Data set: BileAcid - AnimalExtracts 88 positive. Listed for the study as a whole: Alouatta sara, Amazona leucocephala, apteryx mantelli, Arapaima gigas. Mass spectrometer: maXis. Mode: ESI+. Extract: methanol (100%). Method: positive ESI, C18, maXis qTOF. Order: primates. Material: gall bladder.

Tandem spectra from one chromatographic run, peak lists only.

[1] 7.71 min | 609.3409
609.338[100]
184.074[57]
283.264[12]
185.079[7]
133.091[7]
416.315[6]
312.293[5]
185.136[4]
327.242[4]
160.063[4]
171.103[4]
607.334[4]
506.136[4]
606.390[4]
340.158[3]
337.262[3]

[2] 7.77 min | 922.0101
922.008[100]
184.073[22]
225.111[2]
660.419[1]
207.170[1]
209.137[1]
454.935[1]
471.308[1]
916.174[1]

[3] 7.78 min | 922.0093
922.009[100]
184.072[28]
790.011[3]
565.955[2]
531.714[2]
185.080[2]
570.353[1]
337.275[1]
422.299[1]
104.107[1]
393.317[1]
657.570[1]
126.055[1]
862.506[1]
849.377[1]

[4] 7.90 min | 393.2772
184.074[100]
192.139[47]
290.215[18]
164.108[11]
360.265[8]
149.026[7]
125.000[6]
264.267[5]
185.076[5]
308.238[4]
193.137[4]
391.254[4]
186.075[4]
189.116[4]
201.160[3]
206.153[3]
391.209[3]
268.170[3]
117.071[3]
322.113[3]
221.110[3]
174.096[3]

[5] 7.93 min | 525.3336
525.331[100]
184.073[62]
522.599[16]
104.107[10]
523.620[8]
523.590[8]
282.288[5]
124.999[5]
107.074[4]
427.321[4]
504.361[4]
105.113[4]
523.349[4]
269.292[4]
341.305[4]
153.089[4]
252.226[4]

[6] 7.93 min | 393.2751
184.073[100]
192.137[35]
164.108[14]
149.025[12]
125.095[9]
308.220[9]
125.000[9]
290.217[7]
185.080[6]
177.164[5]
193.132[5]
364.404[5]
115.074[5]
293.223[5]
153.025[4]
278.210[4]
309.227[4]
391.338[4]
189.109[4]
203.042[4]

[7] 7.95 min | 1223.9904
423.323[100]
441.334[32]
424.327[31]
442.337[10]
823.656[6]
425.329[4]
824.661[3]
464.351[2]

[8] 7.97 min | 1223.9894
423.323[100]
441.334[39]
424.326[28]
442.338[11]
425.330[5]
464.348[5]
823.660[4]
465.353[2]
443.340[2]

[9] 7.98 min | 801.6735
184.074[100]
401.341[84]
402.342[26]
185.077[6]
403.348[5]
383.332[3]

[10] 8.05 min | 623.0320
623.032[100]
540.006[99]
477.991[40]
558.017[32]
393.971[23]
475.995[21]
455.988[19]
413.977[17]
415.973[15]
331.954[11]
184.075[11]
541.008[11]
351.961[10]
457.981[8]
289.943[7]
353.955[7]
559.020[6]
395.964[5]
478.990[5]
291.937[5]
290.927[5]
287.949[5]

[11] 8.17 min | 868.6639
412.285[100]
430.294[36]
337.251[28]
413.289[27]
184.074[22]
367.336[20]
448.308[14]
431.296[9]
319.240[7]
394.275[6]
386.348[6]
368.338[6]
338.259[5]
227.142[5]
466.317[5]
414.302[4]
385.348[4]
213.164[3]
228.146[3]
197.135[3]
293.225[3]
395.279[2]

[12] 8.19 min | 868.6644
184.074[100]
412.280[43]
337.250[17]
385.343[12]
367.332[11]
394.266[10]
413.281[9]
430.291[9]
186.083[8]
265.269[8]
264.266[7]
319.234[7]
811.492[6]
185.075[6]
678.464[6]
480.377[6]
685.512[6]
416.318[5]
146.975[5]
466.319[5]
448.304[5]
278.039[5]

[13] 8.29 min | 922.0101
922.012[100]
184.072[15]
789.990[3]
185.078[3]
203.136[2]
565.940[2]
146.981[2]
781.537[2]
737.474[2]
181.115[1]
790.966[1]
486.214[1]
798.556[1]
863.554[1]
309.069[1]
244.184[1]
537.332[1]

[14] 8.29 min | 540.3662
540.366[100]
282.275[18]
284.294[5]
184.075[5]
256.264[5]
538.569[4]
283.279[4]
311.303[4]
441.353[4]
312.302[3]
538.617[3]
105.070[3]
109.106[3]
159.115[3]
125.099[3]
455.354[3]

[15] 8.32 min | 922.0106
922.010[100]
184.074[13]
790.003[3]
677.971[2]
185.071[2]
791.012[2]
156.997[2]
305.977[2]
371.892[1]
445.481[1]
257.225[1]
590.246[1]
879.655[1]

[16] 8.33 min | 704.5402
412.285[100]
337.252[61]
184.074[35]
319.243[27]
413.290[26]
209.134[18]
227.145[18]
338.259[11]
213.165[9]
199.148[6]
320.248[6]
241.193[6]
414.292[5]
158.081[5]
211.152[5]
227.178[5]
293.233[4]
185.132[4]
225.165[4]
159.116[4]
147.116[3]
295.244[3]

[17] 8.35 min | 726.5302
470.285[100]
184.073[99]
726.528[77]
471.292[29]
413.291[9]
395.263[8]
101.073[8]
222.091[7]
472.312[7]
149.128[7]
361.276[6]
227.149[6]
454.202[6]
494.321[6]
221.137[6]
213.170[6]
281.097[6]
200.017[6]
230.152[6]
319.247[6]
278.230[5]

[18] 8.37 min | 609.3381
609.341[100]
184.071[12]
607.438[5]
163.112[4]
159.118[4]
109.105[3]
280.159[3]
175.070[3]
607.312[3]
203.183[2]
269.095[2]
417.327[2]
223.094[2]
123.118[2]
314.096[2]

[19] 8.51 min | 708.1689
708.167[100]
184.072[65]
356.071[15]
357.076[14]
309.258[13]
355.266[12]
223.061[12]
361.030[11]
167.058[11]
338.267[9]
299.066[8]
287.014[8]
286.007[8]
431.083[8]
147.114[7]
187.148[7]
430.302[7]
285.009[6]
301.056[6]
359.059[6]
180.177[6]
124.085[5]

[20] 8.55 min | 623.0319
623.031[100]
540.006[92]
477.989[38]
558.016[33]
475.993[24]
455.986[22]
393.969[21]
415.973[14]
413.977[14]
331.953[13]
541.008[12]
351.961[8]
457.982[6]
289.941[6]
287.948[6]
478.989[5]
395.966[5]
269.937[5]
333.948[5]
184.073[4]
353.955[4]
373.963[4]

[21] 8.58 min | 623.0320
540.007[100]
623.033[91]
477.989[38]
558.015[33]
475.994[23]
393.970[21]
455.987[19]
413.977[15]
415.973[14]
331.955[12]
541.011[12]
351.961[9]
289.943[8]
457.983[6]
287.947[6]
125.990[5]
329.959[5]
478.988[4]
353.955[4]
291.936[4]
373.964[4]
333.950[4]

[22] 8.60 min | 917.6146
184.074[100]
527.298[32]
305.983[28]
415.173[22]
471.230[19]
914.483[17]
268.000[13]
416.181[12]
171.087[11]
528.281[11]
678.978[11]
637.304[10]
222.129[10]
434.183[10]
509.336[10]
173.094[10]
565.976[10]
472.245[10]
582.248[9]
677.998[9]
326.004[9]
563.228[9]

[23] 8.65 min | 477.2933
253.041[100]
309.109[50]
365.166[19]
254.042[17]
310.115[13]
250.258[10]
366.186[10]
147.122[7]
177.012[7]
327.112[6]
220.112[5]
184.073[4]
165.058[4]

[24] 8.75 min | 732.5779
184.073[100]
412.280[26]
319.244[13]
337.251[12]
227.142[11]
338.259[11]
159.115[8]
730.581[7]
413.282[7]
185.070[7]
259.204[6]
138.070[6]
346.296[5]
324.217[5]
171.120[5]
166.080[5]
295.241[5]
225.161[5]

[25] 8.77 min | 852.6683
414.300[100]
415.303[24]
367.334[13]
432.310[11]
339.269[11]
184.073[9]
385.348[6]
416.306[5]
433.314[5]
321.254[4]
215.179[4]
368.344[4]
396.286[4]
322.264[3]
158.078[3]
252.159[2]
340.273[2]
397.292[2]

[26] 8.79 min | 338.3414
97.102[100]
111.083[76]
97.066[73]
135.120[67]
338.345[59]
107.088[51]
109.102[50]
121.104[48]
100.073[41]
303.300[34]
321.328[34]
139.110[30]
125.130[29]
163.148[29]
130.121[26]
205.207[26]
172.174[25]
279.262[24]
227.224[24]
137.131[23]

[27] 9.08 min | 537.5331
282.279[100]
283.286[25]
281.299[19]
299.301[9]
363.170[6]
426.793[5]
379.812[5]
265.273[4]
185.135[4]
477.281[4]

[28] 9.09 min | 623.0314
623.033[100]
540.006[97]
477.989[38]
558.017[31]
475.994[22]
393.969[22]
455.987[20]
413.977[13]
415.973[12]
541.010[11]
331.954[9]
351.961[8]
289.944[6]
333.948[6]
457.982[5]
353.954[4]
291.938[4]
395.966[4]
373.965[4]

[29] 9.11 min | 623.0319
540.006[100]
623.032[98]
477.989[39]
558.017[33]
475.994[22]
393.969[20]
455.988[19]
415.971[13]
413.977[13]
331.954[13]
541.008[11]
351.959[10]
289.944[7]
457.986[6]
478.986[5]
269.938[4]
353.956[4]
395.966[4]
291.939[4]
373.965[4]
125.991[4]

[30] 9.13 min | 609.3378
609.341[100]
310.315[13]
308.295[11]
563.556[10]
280.262[9]
137.131[7]
127.038[7]
327.333[6]
283.259[6]
282.278[6]
325.319[5]
298.286[5]
606.465[5]
125.097[5]
207.129[5]
281.264[5]
161.057[5]
225.007[5]
578.447[5]
309.306[5]
607.497[5]
